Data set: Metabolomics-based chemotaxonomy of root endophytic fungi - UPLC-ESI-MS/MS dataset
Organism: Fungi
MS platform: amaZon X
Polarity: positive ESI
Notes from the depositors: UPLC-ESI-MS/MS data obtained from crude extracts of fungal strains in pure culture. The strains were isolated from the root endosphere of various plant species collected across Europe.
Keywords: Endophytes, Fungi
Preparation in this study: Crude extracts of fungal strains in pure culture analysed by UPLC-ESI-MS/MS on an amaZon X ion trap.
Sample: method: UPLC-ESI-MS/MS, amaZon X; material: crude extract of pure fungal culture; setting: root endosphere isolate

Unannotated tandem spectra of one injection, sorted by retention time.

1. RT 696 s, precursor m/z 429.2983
311.271 1000
409.295 305
410.301 138
303.156 87
411.294 64
367.135 52
412.282 50
301.158 50
315.093 45
283.186 41
391.332 40
381.248 39
324.286 36
399.109 31
348.130 31
285.174 30
392.176 28
319.153 27
309.188 25
173.061 23
273.084 22
409.836 22
304.176 21
230.957 21
383.228 21
289.209 21
368.024 20
404.343 19
382.279 19
199.013 18
416.072 18
394.123 18
411.025 17
339.295 17
393.135 16
307.193 16

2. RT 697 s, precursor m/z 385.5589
367.184 1000
368.389 357
356.247 354
357.172 244
347.128 238
270.999 222
338.023 206
374.671 204
247.037 202
342.126 202
243.003 177
366.163 159
298.741 154
327.991 151
221.038 144
383.054 141
157.084 134
217.209 133
364.272 131
128.023 130
307.037 123
342.374 121
375.308 120
326.056 116
341.209 112
325.174 111
255.053 106
227.033 103
339.053 98
175.047 96
312.303 96
333.084 84
172.965 84
361.936 84
310.084 83
374.084 81

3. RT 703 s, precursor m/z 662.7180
549.259 1000
336.155 739
449.251 255
550.243 229
337.132 151
218.079 94
354.151 84
551.280 49
450.272 45
338.236 43
236.121 30
355.251 23
467.215 19
219.148 14
220.077 14
481.197 12
543.303 11

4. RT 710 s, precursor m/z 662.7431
336.148 1000
549.276 908
449.271 289
550.251 181
337.136 181
551.283 166
543.307 152
218.122 123
354.143 119
607.328 109
643.338 98
642.978 87
552.260 76
495.260 73
645.363 72
511.310 57
450.231 53
511.124 51
481.190 47
644.566 43
536.271 42
627.324 41
644.258 41
625.298 39
338.107 35
497.184 35
219.114 34
535.227 34
236.098 33
477.319 33
366.975 30
640.491 29
539.333 29
652.309 29
383.190 28
591.195 28

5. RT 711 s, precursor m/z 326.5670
186.180 1000
307.194 278
187.208 146
285.064 49
289.182 40
214.959 38
154.174 36
184.053 35
161.084 35
121.115 34
299.242 32
309.210 29
197.163 29
296.996 28
232.053 28
149.162 27
266.053 23
133.022 23
201.036 22
265.147 20
252.084 20
308.117 20
276.293 20
162.991 18
310.240 18
129.022 16
267.084 15
300.866 12
324.398 12
302.830 12
115.957 12

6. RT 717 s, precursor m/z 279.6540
261.202 1000
263.172 691
243.175 680
123.121 564
109.147 413
151.111 359
137.115 352
180.028 350
179.138 342
173.091 336
245.214 335
187.131 322
209.157 259
223.142 258
161.153 243
163.105 229
149.136 209
165.125 192
195.093 187
135.117 170
219.106 170
119.112 160
177.120 151
205.147 139
147.168 126
237.128 125
133.135 123
121.161 118
181.080 110
159.123 100
244.144 97
262.172 96
145.079 94
175.144 93
203.191 85
178.118 72

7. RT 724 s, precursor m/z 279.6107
123.129 1000
243.151 921
261.189 902
109.103 752
180.018 720
137.123 529
149.048 489
209.065 483
121.132 421
151.077 392
187.111 369
223.072 365
263.207 337
165.139 316
173.116 309
195.127 298
245.213 280
179.100 278
177.106 251
205.077 243
163.116 230
159.129 190
248.043 179
262.214 175
125.076 143
153.046 136
147.116 134
161.065 132
181.083 129
135.028 128
219.102 125
145.057 121
168.041 110
119.084 110
244.197 107
237.192 104

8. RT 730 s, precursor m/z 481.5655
355.170 1000
465.300 524
423.260 172
283.150 130
356.214 100
354.216 99
463.268 75
464.256 59
411.283 49
466.283 42
435.289 41
357.182 38
353.171 36
439.019 32
477.526 29
472.959 27
408.326 27
440.112 25
462.087 20
447.262 19
409.865 19
449.234 19
171.115 19
352.741 18
427.194 17
219.084 16
416.177 16
271.180 16
181.085 16
399.775 15
339.088 15
315.273 15
409.340 14
448.405 14
454.314 14
476.022 14

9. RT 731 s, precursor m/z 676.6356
563.289 1000
336.174 901
350.169 568
549.255 562
463.239 311
564.242 260
337.156 211
218.117 173
449.257 143
354.164 113
550.209 100
351.135 98
464.295 77
232.117 61
368.178 55
450.241 54
565.204 46
236.101 41
250.168 36
338.204 29
355.200 24
632.403 22
219.120 20
576.312 20
233.098 18
352.203 17
657.393 13
237.050 12
481.123 12
535.475 12
656.897 11

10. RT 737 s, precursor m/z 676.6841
563.255 1000
336.155 833
350.142 437
549.245 412
463.240 253
564.264 238
337.116 173
218.075 146
351.181 124
449.202 118
464.339 93
550.231 90
354.123 78
232.086 67
639.167 57
557.386 56
641.408 51
565.321 51
236.098 39
481.317 38
659.378 37
657.354 37
338.114 34
353.167 32
668.317 31
643.277 29
545.337 27
551.160 27
660.432 25
450.175 24
658.472 23
368.117 23
405.240 22
638.547 21
250.111 21
658.207 21

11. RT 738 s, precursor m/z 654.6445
196.084 1000
210.103 894
214.084 549
636.343 513
637.385 431
525.309 426
541.310 402
228.148 373
527.245 339
441.303 274
635.324 270
427.298 246
459.166 211
542.380 190
399.261 174
638.400 170
523.208 161
626.252 145
442.275 145
643.758 144
607.344 141
636.569 140
608.216 137
515.226 136
445.163 131
621.299 123
451.232 120
211.186 112
526.296 108
634.374 101
483.443 101
634.958 99
197.114 98
186.153 95
591.039 93
609.502 91

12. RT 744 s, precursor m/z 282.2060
247.245 1000
265.201 787
149.117 193
163.159 151
135.104 147
180.064 103
109.148 101
248.218 99
177.165 96
266.173 84
191.206 81
121.116 78
123.148 68
151.154 67
165.167 66
111.108 64
153.093 49
137.175 49
125.069 44
184.152 37
114.151 36
142.155 33
226.211 32
139.145 30
167.135 29
198.161 29
205.098 29
209.193 28
212.209 27
195.171 27
266.331 25
156.118 22
181.103 20
182.140 20
136.163 19
155.160 18

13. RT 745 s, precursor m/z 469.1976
325.138 1000
355.068 302
449.289 240
326.179 223
450.313 177
423.191 145
299.153 139
312.365 106
441.152 90
357.095 88
452.377 87
339.128 85
343.180 78
423.415 75
451.045 69
447.804 69
343.410 64
282.259 62
358.186 57
431.230 52
369.043 51
424.261 51
341.263 51
371.225 51
287.273 48
350.116 47
375.055 46
327.115 45
440.282 43
433.185 43
387.053 43
422.337 42
362.210 42
408.346 41
319.117 40
196.084 39

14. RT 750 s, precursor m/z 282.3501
247.210 1000
265.204 975
149.083 222
248.286 206
191.169 140
135.111 118
177.143 118
121.101 109
163.171 104
266.151 91
109.121 63
111.054 61
137.079 60
181.170 60
107.145 58
123.133 58
151.165 57
184.138 54
195.082 51
198.196 46
180.020 44
205.147 39
156.107 33
153.109 31
212.186 26
125.098 25
192.173 24
100.109 24
170.127 24
167.135 22
226.124 22
128.000 20
218.976 20
151.977 19
124.867 18
139.092 18

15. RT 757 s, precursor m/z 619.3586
601.215 1000
602.237 282
337.141 187
339.096 63
486.183 61
485.121 60
603.187 58
485.276 49
455.231 44
338.077 43
437.198 33
574.226 23
421.303 20
278.147 17
454.117 15
436.234 15
336.107 14
499.291 14
556.304 14
366.272 13
407.280 13
279.122 13
335.116 13
454.359 12
302.209 12
223.088 12
575.267 12
437.019 12
304.241 12
467.116 12
491.397 11
487.222 10

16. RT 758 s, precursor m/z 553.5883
419.163 1000
420.158 379
535.304 149
271.043 137
536.410 95
388.241 86
313.285 82
314.268 72
387.215 72
493.207 66
448.351 65
199.117 65
537.024 63
465.211 62
537.380 61
442.232 61
267.162 54
531.616 53
317.209 51
337.208 50
450.265 50
330.116 48
414.218 47
319.227 46
469.241 46
398.053 45
500.281 45
177.055 44
277.209 43
257.119 41
532.148 41
517.304 41
285.959 41
386.241 40
480.365 40
545.272 39

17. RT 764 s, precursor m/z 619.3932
337.111 1000
601.254 832
602.235 420
486.281 406
339.089 286
603.281 266
485.197 188
338.157 185
600.300 166
468.247 136
499.348 110
436.213 109
573.407 107
591.450 93
572.395 81
574.338 79
451.282 78
336.813 75
487.399 73
335.121 73
469.104 70
542.331 68
449.277 58
437.334 57
617.412 56
583.384 53
609.835 52
331.961 52
320.184 46
547.300 44
380.159 42
396.198 41
500.174 41
395.773 41
575.237 41
586.525 39

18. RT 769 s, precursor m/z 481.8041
357.203 1000
403.211 480
355.171 321
401.201 226
402.204 90
435.287 81
356.200 81
463.339 64
465.287 54
358.263 52
206.946 42
436.393 41
228.034 38
462.194 28
449.190 28
400.177 23
409.115 21
283.083 20
448.397 20
363.202 19
215.241 18
466.076 16
440.088 16
434.805 15
455.353 15
239.209 12
177.021 12
239.035 12
313.181 12
444.164 11
445.181 10
447.315 10

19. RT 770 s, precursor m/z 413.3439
393.296 1000
394.242 279
191.069 177
395.254 109
173.024 74
269.153 69
283.210 64
301.111 63
175.022 56
302.244 53
383.298 52
149.176 52
215.195 50
225.000 46
201.176 44
411.366 42
163.210 41
241.084 38
339.147 38
145.016 37
270.251 37
287.160 37
229.215 35
396.411 34
375.233 33
244.803 29
337.125 29
267.046 28
196.115 28
173.166 28
281.043 26
183.015 26
366.966 26
190.054 24
363.272 24
327.397 24

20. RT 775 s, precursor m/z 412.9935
393.299 1000
394.318 355
383.291 296
365.288 161
269.137 155
375.274 143
285.186 124
283.170 118
384.292 92
287.141 79
395.288 77
241.146 69
341.205 63
309.182 60
249.193 55
267.127 53
323.182 47
157.097 46
305.172 45
366.338 44
251.151 41
396.430 40
355.227 40
325.147 37
239.169 35
270.128 34
295.203 34
211.073 34
213.148 34
257.146 34
376.263 34
199.024 33
313.251 32
229.121 31
271.185 30
310.255 30

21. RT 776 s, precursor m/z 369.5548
359.181 1000
324.330 973
351.319 713
327.104 538
291.680 514
243.085 503
313.335 440
240.866 416
219.932 391
229.031 390
267.096 375
274.209 356
350.298 350
337.991 320
299.169 317
349.190 303
347.272 285
325.055 251
261.022 250

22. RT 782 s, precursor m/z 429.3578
411.281 1000
409.276 933
410.329 462
393.300 357
285.149 298
383.307 252
412.257 181
303.142 134
391.326 129
311.305 118
283.203 90
427.296 83
287.186 81
392.270 76
315.168 74
327.189 67
365.321 66
310.220 61
261.064 60
299.230 60
189.096 57
241.109 56
309.260 54
257.155 52
382.391 50
394.401 47
325.181 43
304.146 42
381.346 41
323.218 39
301.288 39
284.239 38
300.271 38
350.338 38
347.065 38
267.064 38

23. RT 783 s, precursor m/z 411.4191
393.274 1000
284.125 816
285.178 600
392.297 562
391.279 517
267.149 476
394.309 319
283.177 292
295.190 219
213.190 199
351.219 194
365.303 188
265.193 183
211.045 160
268.145 156
223.091 142
199.105 133
375.322 132
249.057 129
240.156 122
229.106 112
239.102 106
339.285 105
336.151 103
241.190 100
381.174 97
209.125 97
173.125 96
197.139 95
269.148 95
286.109 93
341.209 92
353.271 92
266.182 89
207.089 87
354.165 86

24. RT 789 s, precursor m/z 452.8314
312.365 1000
313.361 245
310.387 123
184.199 51
173.226 12

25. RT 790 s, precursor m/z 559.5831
439.371 1000
440.328 254
479.316 242
480.278 84
441.383 43
455.272 39
239.026 31
391.275 21
471.215 21
395.306 20
481.271 16
348.292 15
472.159 14
265.040 12
347.261 12
237.018 11

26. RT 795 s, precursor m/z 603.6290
483.360 1000
484.321 369
523.337 227
524.367 45
485.340 41
439.420 30
500.339 23
265.016 22
239.032 20
522.912 18
560.163 15
391.239 14
586.405 11
499.309 10

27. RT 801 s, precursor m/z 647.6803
527.373 1000
528.387 296
567.328 120
611.450 61
529.390 49
265.076 18
483.421 16
543.288 14
612.505 12
568.205 11

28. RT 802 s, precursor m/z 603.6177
483.358 1000
484.301 230
523.364 210
524.341 31
485.564 21
530.331 21
210.059 19
325.156 15
377.259 14
499.293 13
475.391 13
439.294 13
282.989 13
439.461 12
595.056 12
587.371 11
485.208 10
469.493 10
313.178 10

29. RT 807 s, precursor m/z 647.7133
527.381 1000
528.355 301
567.430 118
611.384 78
239.063 38
629.412 36
529.269 31
483.331 31
335.256 30
613.401 28
351.352 28
353.238 27
543.322 22
265.040 21
477.122 21
628.508 21
568.414 20
529.448 19
309.082 18
612.472 18
393.156 16
347.206 15
439.256 13
610.376 13
345.209 12
630.668 12
333.203 11
556.303 10
588.341 10
486.250 10
484.381 10
630.428 10

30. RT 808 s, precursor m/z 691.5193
571.389 1000
572.391 304
611.440 132
573.319 66
612.412 27
672.582 23
391.358 17
560.402 16
655.325 15
528.373 14
675.386 14
433.188 13
478.375 12
563.444 11
587.333 11
648.404 10

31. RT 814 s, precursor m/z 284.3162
265.200 1000
247.218 640
102.070 156
177.114 138
135.066 111
163.183 109
116.104 106
227.053 106
248.174 82
242.295 79
226.175 73
142.071 70
214.129 63
200.178 61
181.898 60
186.162 56
172.088 56
157.108 55
151.119 53
266.155 51
198.174 48
201.146 44
213.050 44
228.195 42
199.132 41
130.151 41
233.960 40
139.093 39
185.102 38
122.115 37
100.046 37
109.137 37
252.116 37
111.133 37
166.084 34
149.118 32

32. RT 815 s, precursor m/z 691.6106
571.379 1000
572.387 346
611.380 239
689.454 146
612.411 59
673.375 47
573.412 33
671.438 33
653.351 33
654.454 31
419.145 23
573.155 22
393.240 22
409.254 19
561.454 19
563.366 19
547.351 18
680.894 18
491.241 17
549.800 17
560.562 17
549.397 17
527.287 16
617.418 16
549.555 15
672.571 15
559.344 15
674.554 15
633.234 15
576.403 15
239.033 15
662.337 14
462.158 14
613.394 14
436.255 13
335.089 13

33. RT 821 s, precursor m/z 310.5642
293.258 1000
275.244 994
276.237 250
149.127 170
294.257 167
163.154 159
177.146 111
121.124 107
123.135 93
219.202 89
111.091 86
135.126 83
191.107 82
170.134 70
165.155 69
198.181 63
205.229 60
212.188 58
153.143 57
240.194 56
184.191 51
137.088 49
226.209 48
179.134 48
193.214 47
128.113 47
156.106 46
209.139 42
114.073 41
254.198 38
151.197 37
241.196 35
142.117 35
107.114 33
150.127 31
268.213 29

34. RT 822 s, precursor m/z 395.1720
377.270 1000
311.218 692
375.289 635
269.216 351
293.192 329
376.259 245
251.133 220
335.240 193
307.190 179
268.180 165
267.201 134
227.104 128
325.197 125
199.137 123
378.264 116
241.089 114
253.181 114
239.127 105
291.133 100
283.223 96
309.136 91
279.182 90
337.308 87
349.330 78
231.146 74
265.126 73
255.167 71
161.075 69
201.125 69
215.125 68
336.199 65
323.196 65
211.069 64
297.176 61
229.170 60
339.242 54

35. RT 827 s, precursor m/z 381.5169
363.246 1000
241.115 753
175.929 595
269.178 393
212.991 368
239.022 317
267.053 263
364.341 251
365.272 248
178.991 243
244.022 218
296.865 208
255.022 195
147.116 195
363.840 193
354.335 192
339.241 191
157.149 178
133.084 169
226.053 155
295.365 136
123.085 134
251.051 95
345.302 85
192.085 81
336.269 80
361.239 69
362.678 68
347.207 60
156.893 46
254.111 42
265.079 36
185.018 32

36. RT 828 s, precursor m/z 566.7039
387.222 1000
341.281 891
388.212 539
387.738 459
342.301 192
388.714 170
386.246 122
359.227 113
507.255 108
385.728 88
389.210 67
415.241 65
386.774 42
489.217 41
413.193 40
433.186 38
509.201 37
254.116 37
233.022 36
435.204 26
415.015 26
456.804 25
504.489 24
343.286 24
431.209 20
360.168 20
417.220 20
510.349 20
511.229 17
509.911 17
410.835 16
195.128 16
390.427 16
361.900 16
359.772 15
508.184 13

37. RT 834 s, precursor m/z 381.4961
339.114 1000
363.252 319
226.181 299
340.170 299
227.035 251
268.123 203
160.990 203
189.997 201
289.241 200
213.092 191
364.271 179
312.178 173
325.275 171
321.334 167
209.241 158
177.140 149
246.785 146
176.147 143
159.002 141
296.085 135
335.147 130
249.115 125
279.209 123
178.178 120
338.272 117
153.116 117
254.133 111
180.147 110
371.272 109
133.022 109
138.991 106

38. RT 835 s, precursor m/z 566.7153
551.392 1000
387.219 370
341.319 339
327.145 172
387.726 152
388.270 131
548.343 110
507.316 104
298.325 104
195.005 86
313.200 75
550.410 70
547.277 62
283.105 61
379.227 60
463.467 58
389.267 57
433.230 51
549.400 48
548.591 46
221.141 43
357.191 42
385.662 42
497.348 37
409.143 37
393.314 36
319.235 35
388.820 34
282.288 33
342.314 33
547.499 31
448.173 31
522.443 29
454.394 28
521.195 28
509.455 28

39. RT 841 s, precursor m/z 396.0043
311.216 1000
377.302 923
269.204 340
293.204 333
378.283 294
251.148 255
307.211 199
312.226 190
325.223 183
271.209 116
283.228 108
297.179 88
241.141 86
252.171 84
294.212 83
253.235 81
270.203 66
237.124 60
335.319 48
213.172 47
268.209 47
215.135 46
336.221 44
201.139 44
308.215 44
295.188 43
326.193 39
199.116 38
279.116 37
211.205 35
321.219 35
267.170 32
265.124 31
376.324 30
229.088 29
272.168 29

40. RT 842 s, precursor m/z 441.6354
285.253 1000
423.396 627
422.489 449
423.168 445
191.205 427
187.134 377
306.116 355
349.272 352
233.214 337
303.219 330
405.342 322
257.246 307
327.053 298
123.128 285
133.144 281
227.166 278
304.897 268
314.160 259
174.978 257
261.061 254
367.303 253
287.115 251
424.272 248
299.231 234
395.368 230
201.087 212
131.084 207
203.031 202
297.281 197
173.141 194
151.137 191
369.209 190
399.834 190
189.155 187
147.028 186
346.397 183
